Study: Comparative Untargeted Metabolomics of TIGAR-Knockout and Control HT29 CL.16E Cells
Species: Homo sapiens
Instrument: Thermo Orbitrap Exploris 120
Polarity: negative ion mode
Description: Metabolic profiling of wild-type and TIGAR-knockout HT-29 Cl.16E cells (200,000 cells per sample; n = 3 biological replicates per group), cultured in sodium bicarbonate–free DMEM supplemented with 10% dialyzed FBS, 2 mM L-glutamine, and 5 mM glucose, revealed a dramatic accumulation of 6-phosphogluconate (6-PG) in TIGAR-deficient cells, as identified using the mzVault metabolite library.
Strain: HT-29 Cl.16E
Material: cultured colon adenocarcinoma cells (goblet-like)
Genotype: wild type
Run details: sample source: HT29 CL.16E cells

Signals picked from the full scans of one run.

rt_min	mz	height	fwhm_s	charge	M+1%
5.48	290.0994	2.8e6	2	1	13
5.48	113.0358	2.5e6	2	-	-
5.48	172.9579	8.4e5	5	-	-
5.48	331.0719	6.0e5	2	-	-
5.48	252.0626	5.9e5	3	-	-
5.48	368.0833	5.6e5	2	-	-
5.48	640.1405	5.1e5	2	-	-
5.48	286.0504	5.0e5	3	-	-
5.48	412.0312	4.7e5	2	-	-
5.48	171.0064	4.5e5	3	-	-
5.48	152.9958	2.5e6	2	-	-
5.48	164.9549	2.2e6	4	-	-
5.48	112.9611	2.0e6	1	-	-
5.48	313.9739	9.5e5	2	-	-
5.48	519.1166	9.0e5	2	-	-
5.48	550.1839	5.9e5	2	-	-
5.48	224.0677	5.6e5	3	-	-
5.48	78.9581	4.5e5	2	-	-
5.49	429.1041	5.0e6	2	1	11
5.49	304.0609	4.3e6	4	1	15
5.49	112.0516	4.3e6	2	-	-
5.49	140.0118	3.7e6	2	-	-
5.49	236.0305	3.0e6	2	1	7
5.49	451.0860	2.4e6	2	1	13
5.49	228.0643	1.0e6	2	-	-
5.49	116.9285	6.7e5	3	-	-
5.49	859.2161	6.0e5	1	-	-
5.49	666.1425	5.0e5	1	-	-
5.49	252.0045	4.6e5	2	-	-
5.49	88.9880	1.1e6	1	-	-
5.49	304.0371	9.5e5	3	2	23
5.49	243.0622	5.5e5	2	-	-
5.49	318.0943	5.1e5	2	-	-
5.49	467.0601	5.0e5	2	-	-
5.49	378.1084	4.7e5	2	-	-
5.50	174.9468	1.9e6	1	-	-
5.50	512.5736	7.0e5	4	-	-
5.50	580.1024	6.5e5	2	1	27
5.50	339.1993	6.2e5	7	-	-
5.50	642.0848	5.7e5	2	1	25
5.50	325.1844	4.5e5	7	1	25
5.50	306.0402	1.7e6	6	-	-
5.50	176.9358	1.6e6	1	-	-
5.50	273.0381	1.3e6	2	-	-
5.50	136.9645	9.4e5	2	-	-
5.50	506.0234	5.8e5	2	-	-
5.50	199.0013	5.3e5	3	-	-
5.50	335.9712	4.8e5	1	-	-
5.50	524.0649	4.4e5	2	-	-
5.51	312.0256	2.1e6	2	-	-
5.51	168.9909	1.3e6	5	-	-
5.51	334.0075	1.3e6	2	-	-
5.51	438.0205	1.1e6	2	-	-
5.51	553.0552	9.0e5	2	1	17
5.51	274.8723	6.0e5	1	-	-
5.51	301.0331	5.7e5	2	-	-
5.51	577.0115	2.7e6	2	1	17
5.51	154.9751	2.0e6	2	-	-
5.51	198.0327	1.7e6	6	-	-
5.51	211.0014	1.2e6	3	-	-
5.51	191.0197	9.3e5	8	-	-
5.51	431.9841	4.8e5	2	-	-
5.51	634.0979	4.5e5	2	-	-
5.51	325.0348	4.5e5	2	-	-
5.51	229.0119	3.2e6	3	-	-
5.51	388.9440	2.4e6	2	1	6
5.51	138.9802	1.1e6	5	-	-
5.51	135.9451	9.0e5	2	-	-
5.51	326.9889	6.7e5	3	-	-
5.51	446.9496	5.6e5	2	-	-
5.51	353.0291	4.4e5	3	-	-
5.52	174.9469	3.6e6	2	-	-
5.52	341.1083	7.7e5	2	-	-
5.52	439.0855	6.3e5	2	-	-
5.52	507.9793	5.1e5	2	-	-
5.54	117.0194	8.2e5	3	-	-
5.54	295.5476	7.9e5	3	-	-
5.54	174.9469	4.7e6	4	-	-
5.54	178.8843	1.5e6	4	-	-
5.54	303.0293	6.6e5	3	-	-
5.54	403.5550	4.4e5	2	-	-
5.55	253.0466	1.6e6	7	-	-
5.55	305.5508	1.3e6	3	2	23
5.55	338.0487	1.0e6	3	1	19
5.55	588.0750	3.5e6	2	1	16
5.55	197.8950	9.2e5	4	-	-
5.55	337.0171	6.8e5	3	-	-
5.55	708.0900	5.4e5	3	1	36
5.55	293.5339	5.0e5	2	-	-
5.55	164.9550	2.3e6	3	-	-
5.55	198.9179	2.1e6	3	-	-
5.55	505.9788	2.0e6	3	1	12
5.55	158.9159	1.4e6	2	-	-
5.55	98.9738	1.2e6	3	-	-
5.55	553.0916	1.2e6	3	1	18
5.55	182.9672	6.8e5	2	-	-
5.55	118.9516	4.4e5	6	-	-
5.56	216.9284	3.7e6	8	-	-
5.56	135.9451	9.6e5	4	-	-
5.56	393.1080	7.2e5	2	-	-
5.56	261.0728	6.9e5	3	-	-
5.56	308.0055	6.2e5	5	-	-
5.56	405.9819	4.4e5	4	-	-
5.56	436.8274	4.4e5	5	-	-
5.56	184.9856	2.6e6	2	-	-
5.56	252.4858	4.4e5	2	-	-
5.57	581.1341	1.3e6	3	-	-
5.57	127.0513	5.8e5	3	-	-
5.57	252.9520	1.5e6	3	-	-
5.58	254.9005	5.2e5	2	-	-
5.58	300.0490	5.1e5	3	-	-
5.58	412.8818	2.7e6	7	-	-
5.58	98.9738	1.5e6	2	-	-
5.58	296.8949	5.3e5	8	-	-
5.59	166.9751	2.0e6	2	-	-
5.59	310.9575	2.0e6	2	-	-
5.59	96.9607	1.6e6	2	-	-
5.59	84.0455	5.4e5	2	-	-
5.59	194.9524	4.7e5	5	-	-
5.59	401.0152	4.6e5	2	-	-
5.59	322.9576	4.6e5	2	-	-
5.60	96.9602	2.0e6	1	-	-
5.60	84.4537	1.6e6	1	-	-
5.60	577.0114	1.1e6	3	1	26
5.60	510.8590	8.9e5	6	-	-
5.60	73.5672	7.5e5	1	-	-
5.60	80.9633	6.5e5	10	-	-
5.60	247.0572	4.6e5	3	-	-
5.60	76.9700	3.8e6	1	-	-
5.60	176.9307	6.7e5	4	-	-
5.60	229.0466	6.5e5	3	-	-
5.60	164.9550	2.3e6	4	-	-
5.60	406.5423	5.0e5	3	-	-
5.60	880.0377	4.8e5	3	1	26
5.60	260.9391	4.4e5	5	-	-
5.61	978.0137	4.4e5	2	-	-
5.61	98.9738	2.2e6	1	-	-
5.61	488.8770	1.2e6	5	-	-
5.61	95.3401	5.7e5	2	-	-
5.62	638.0307	1.9e6	2	1	17
5.62	956.0320	1.7e6	3	1	27
5.62	196.9761	1.2e6	3	-	-
5.62	586.8542	7.7e5	5	-	-
5.62	474.8125	7.2e5	4	-	-
5.62	259.0225	3.6e6	3	1	10
5.62	202.0788	3.5e6	11	1	15
5.62	390.8998	2.7e6	5	-	-
5.62	412.8693	1.0e6	6	-	-
5.62	356.9987	9.2e5	2	-	-
5.62	330.8794	8.8e5	8	-	-
5.63	154.9751	5.0e6	2	-	-
5.63	121.0408	1.7e6	5	-	-
5.63	610.7997	1.2e6	7	-	-
5.63	394.8459	9.5e5	8	-	-
5.63	428.8558	6.8e5	7	-	-
5.63	173.0091	5.3e5	2	-	-
5.63	175.9465	4.5e5	11	-	-
5.64	334.8797	5.0e6	8	1	6
5.64	191.0197	1.6e6	3	-	-
5.64	316.8691	1.1e6	4	-	-
5.64	609.1290	1.0e6	2	1	28
5.64	184.9856	1.7e6	2	-	-
5.64	178.8843	1.0e6	3	-	-
5.64	338.9158	5.8e5	6	-	-
5.65	198.9833	1.7e6	9	-	-
5.65	631.0131	6.9e5	2	-	-
5.65	237.9023	5.3e5	7	-	-
5.65	232.9024	4.5e5	9	-	-
5.65	435.0589	4.9e6	3	1	12
5.65	533.0360	1.7e6	2	1	13
5.65	254.0783	5.9e5	3	-	-
5.65	585.0771	4.6e5	2	-	-
5.66	272.0889	4.3e6	4	1	13
5.66	320.0559	9.1e5	3	-	-
5.66	745.9801	8.7e5	3	-	-
5.66	648.0031	4.4e6	2	-	-
5.66	200.0298	9.3e5	50	-	-
5.66	790.1388	8.8e5	2	1	28
5.66	888.1154	7.4e5	2	1	30
5.66	669.9853	7.0e5	4	-	-
5.66	338.0800	5.6e5	3	-	-
5.67	692.1620	2.3e6	2	1	25
5.67	168.0431	2.2e6	1	-	-
5.67	1003.0824	1.0e6	2	-	-
5.67	572.0081	8.2e5	4	-	-
5.67	807.1291	3.2e6	2	1	21
5.67	905.1058	3.0e6	2	1	21
5.67	102.0561	2.8e6	6	-	-
5.67	198.0327	2.2e6	7	-	-
5.67	112.9611	1.8e6	10	-	-
5.67	323.0286	1.3e6	2	-	-
5.67	432.0494	1.1e6	2	-	-
5.67	474.0310	1.1e6	3	-	-
5.67	512.0160	7.2e5	3	-	-
5.67	442.1245	6.0e5	2	-	-
5.67	292.0723	5.8e5	2	-	-
5.67	289.0331	5.1e5	5	-	-
5.68	611.1753	5.2e6	2	1	20
5.68	299.1014	5.0e6	2	1	11
5.68	709.1521	4.9e6	2	1	18
